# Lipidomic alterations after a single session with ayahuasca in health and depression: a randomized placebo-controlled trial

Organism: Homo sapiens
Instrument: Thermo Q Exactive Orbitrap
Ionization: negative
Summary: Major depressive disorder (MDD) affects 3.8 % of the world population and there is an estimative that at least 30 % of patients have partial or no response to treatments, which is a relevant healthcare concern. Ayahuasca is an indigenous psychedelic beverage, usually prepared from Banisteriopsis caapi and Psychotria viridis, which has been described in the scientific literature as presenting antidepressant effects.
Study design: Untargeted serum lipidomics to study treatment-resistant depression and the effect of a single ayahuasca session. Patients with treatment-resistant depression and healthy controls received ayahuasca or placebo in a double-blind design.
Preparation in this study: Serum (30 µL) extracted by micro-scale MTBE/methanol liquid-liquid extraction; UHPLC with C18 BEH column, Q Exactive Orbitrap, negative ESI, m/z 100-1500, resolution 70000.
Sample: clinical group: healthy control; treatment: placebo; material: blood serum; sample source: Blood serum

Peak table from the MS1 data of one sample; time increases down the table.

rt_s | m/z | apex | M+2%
325 | 290.9057 | 6.5e4 | -
326 | 431.0296 | 1.4e5 | -
326 | 217.0873 | 1.4e5 | -
326 | 187.1340 | 1.2e5 | -
326 | 176.9809 | 1.1e5 | -
326 | 369.3011 | 1.0e5 | -
326 | 183.0047 | 8.9e4 | -
326 | 271.1916 | 8.4e4 | -
326 | 390.3143 | 3.6e5 | -
326 | 392.2654 | 2.2e5 | -
326 | 228.0453 | 1.9e5 | -
326 | 471.2818 | 1.8e5 | -
326 | 496.3133 | 1.8e5 | -
326 | 531.2841 | 1.6e5 | -
326 | 593.2780 | 1.4e5 | -
326 | 453.2890 | 1.3e5 | -
326 | 381.3375 | 1.1e5 | -
326 | 145.0870 | 1.0e5 | -
326 | 217.1080 | 9.3e4 | -
326 | 483.2632 | 9.2e4 | -
326 | 173.0455 | 8.9e4 | -
326 | 261.1344 | 8.1e4 | -
326 | 136.0165 | 7.4e4 | -
327 | 591.2797 | 3.9e5 | -
327 | 312.1722 | 2.6e5 | -
327 | 265.1480 | 1.7e5 | -
327 | 445.2578 | 1.5e5 | -
327 | 216.9886 | 1.5e5 | -
327 | 510.3283 | 1.5e5 | -
327 | 185.0278 | 1.3e5 | -
327 | 508.3566 | 1.2e5 | -
327 | 299.1498 | 1.1e5 | -
327 | 407.2651 | 9.1e4 | -
327 | 778.5866 | 8.9e4 | -
327 | 818.5855 | 8.9e4 | -
327 | 139.0070 | 8.7e4 | -
327 | 415.2337 | 8.1e4 | -
327 | 229.1079 | 8.0e4 | -
327 | 213.0156 | 7.9e4 | -
327 | 483.3100 | 7.4e4 | -
327 | 327.2541 | 6.7e4 | -
328 | 280.9741 | 3.8e5 | -
328 | 389.0880 | 2.2e5 | -
328 | 441.0180 | 1.7e5 | -
328 | 282.9713 | 1.6e5 | -
328 | 318.0366 | 1.4e5 | -
328 | 430.9911 | 1.3e5 | -
328 | 271.2281 | 1.1e5 | -
328 | 116.9286 | 1.0e5 | -
328 | 100.9336 | 1.0e5 | -
328 | 229.1443 | 9.3e4 | -
328 | 452.0723 | 9.3e4 | -
328 | 257.1031 | 9.2e4 | -
328 | 298.2469 | 8.8e4 | -
328 | 283.1917 | 8.7e4 | -
328 | 298.1564 | 8.3e4 | -
328 | 157.9941 | 8.1e4 | -
328 | 431.2287 | 7.9e4 | -
328 | 403.1971 | 6.8e4 | -
329 | 252.9788 | 1.9e5 | -
329 | 126.9050 | 1.5e5 | -
329 | 216.9178 | 1.4e5 | -
329 | 259.1554 | 1.3e5 | -
329 | 470.2606 | 1.2e5 | -
329 | 246.9943 | 1.1e5 | -
329 | 378.9853 | 1.1e5 | -
329 | 257.1396 | 1.0e5 | -
329 | 123.0564 | 9.9e4 | -
329 | 251.1483 | 9.3e4 | -
329 | 423.3844 | 8.6e4 | -
329 | 139.0231 | 8.2e4 | -
329 | 552.3304 | 7.9e4 | -
329 | 285.2072 | 7.8e4 | -
329 | 127.0764 | 7.3e4 | -
329 | 216.9944 | 2.9e5 | -
329 | 132.8679 | 2.8e5 | -
329 | 113.0609 | 1.1e5 | -
329 | 357.1919 | 9.9e4 | -
329 | 345.1554 | 7.5e4 | -
329 | 245.1030 | 7.5e4 | -
329 | 215.1653 | 7.0e4 | -
330 | 149.0607 | 8.8e4 | -
330 | 331.1764 | 8.1e4 | -
330 | 569.2223 | 6.8e4 | -
331 | 267.2331 | 1.6e5 | -
331 | 241.1808 | 9.8e4 | -
331 | 375.1662 | 8.1e4 | -
331 | 253.1444 | 8.0e4 | -
332 | 155.1077 | 9.4e4 | -
334 | 125.9001 | 1.2e5 | -
334 | 365.8887 | 9.6e4 | -
334 | 355.9778 | 3.7e5 | -
334 | 352.9487 | 8.3e4 | -
334 | 343.1763 | 7.4e4 | -
334 | 136.8631 | 7.2e4 | -
335 | 564.3306 | 1.0e5 | -
335 | 111.0200 | 7.4e4 | -
335 | 412.8740 | 6.6e4 | -
336 | 660.3494 | 1.6e5 | -
336 | 146.9597 | 1.3e5 | -
336 | 140.9724 | 1.2e5 | -
336 | 465.2798 | 1.1e5 | -
336 | 554.3017 | 6.9e4 | -
336 | 146.9184 | 6.6e4 | -
337 | 141.0112 | 2.2e5 | -
337 | 117.0558 | 9.1e4 | -
337 | 303.1447 | 6.5e4 | -
337 | 457.9984 | 9.5e4 | -
338 | 572.8052 | 7.9e4 | -
339 | 225.1133 | 8.5e4 | -
339 | 149.0094 | 7.8e4 | -
339 | 179.0714 | 6.9e4 | -
339 | 413.2208 | 6.5e4 | -
340 | 146.9708 | 1.3e5 | -
340 | 300.2628 | 8.6e4 | -
340 | 225.1496 | 7.8e4 | -
340 | 229.1443 | 9.0e4 | -
340 | 139.0071 | 7.6e4 | -
341 | 313.1653 | 1.1e5 | -
341 | 176.9810 | 9.7e4 | -
342 | 217.0136 | 2.6e5 | -
342 | 415.3068 | 8.1e4 | -
343 | 118.0411 | 9.4e4 | -
343 | 183.0048 | 8.0e4 | -
343 | 490.8732 | 7.2e4 | -
343 | 251.1482 | 6.8e4 | -
344 | 391.3159 | 1.1e5 | -
344 | 129.0194 | 8.3e4 | -
344 | 371.1707 | 6.9e4 | -
345 | 147.0133 | 7.6e4 | -
345 | 227.0924 | 7.5e4 | -
345 | 142.9097 | 7.1e4 | -
345 | 165.0556 | 6.7e4 | -
345 | 369.3010 | 6.6e4 | -
345 | 171.0663 | 7.5e4 | -
346 | 217.0130 | 3.0e5 | -
346 | 433.9554 | 1.0e5 | -
346 | 141.0247 | 9.1e4 | -
346 | 230.0281 | 7.4e4 | -
347 | 259.1188 | 7.7e4 | -
347 | 218.9633 | 7.2e4 | -
347 | 360.1931 | 7.0e4 | -
347 | 568.9478 | 6.7e4 | -
347 | 136.0165 | 6.5e4 | -
348 | 141.0121 | 2.4e5 | -
348 | 146.9600 | 1.5e5 | -
348 | 275.0264 | 1.0e5 | -
348 | 157.0356 | 6.8e4 | -
348 | 359.2078 | 6.8e4 | -
348 | 286.9507 | 6.6e4 | -
348 | 300.0810 | 9.2e4 | -
348 | 215.1653 | 7.8e4 | -
349 | 146.9720 | 1.5e5 | -
349 | 469.8853 | 1.5e5 | -
349 | 393.9048 | 1.3e5 | -
350 | 141.0226 | 2.6e5 | -
350 | 689.5579 | 2.2e5 | -
350 | 616.3259 | 1.0e5 | -
350 | 465.3349 | 9.7e4 | -
350 | 447.2709 | 8.5e4 | -
350 | 188.9718 | 6.9e4 | -
351 | 217.0138 | 3.1e5 | -
351 | 141.0243 | 1.0e5 | -
351 | 523.2564 | 9.5e4 | -
351 | 249.1497 | 8.0e4 | -
351 | 183.0331 | 7.8e4 | -
351 | 412.8739 | 7.6e4 | -
351 | 421.2992 | 1.3e5 | -
351 | 231.0872 | 7.6e4 | -
351 | 425.2759 | 7.5e4 | -
351 | 319.0336 | 7.0e4 | -
352 | 229.0447 | 8.7e4 | -
352 | 169.0170 | 7.0e4 | -
353 | 372.8654 | 9.9e4 | -
353 | 111.0200 | 8.6e4 | -
353 | 127.9965 | 8.4e4 | -
353 | 345.1555 | 8.1e4 | -
353 | 569.2223 | 6.7e4 | -
355 | 283.1555 | 7.3e4 | -
356 | 257.2396 | 9.1e4 | -
356 | 424.8562 | 8.2e4 | -
356 | 186.1580 | 7.5e4 | -
356 | 300.2627 | 6.7e4 | -
356 | 216.9889 | 1.3e5 | -
356 | 194.9281 | 9.7e4 | -
356 | 125.9001 | 8.0e4 | -
356 | 229.1079 | 7.0e4 | -
357 | 141.0113 | 2.4e5 | -
357 | 301.1656 | 9.1e4 | -
358 | 233.9787 | 8.7e4 | -
358 | 136.8630 | 7.8e4 | -
358 | 173.0454 | 7.5e4 | -
358 | 547.2956 | 6.9e4 | -
358 | 492.2474 | 6.5e4 | -
359 | 175.0975 | 7.3e4 | -
359 | 225.1495 | 8.7e4 | -
359 | 301.0776 | 7.9e4 | -
359 | 176.9810 | 7.7e4 | -
359 | 245.1031 | 7.6e4 | -
359 | 139.0231 | 7.3e4 | -
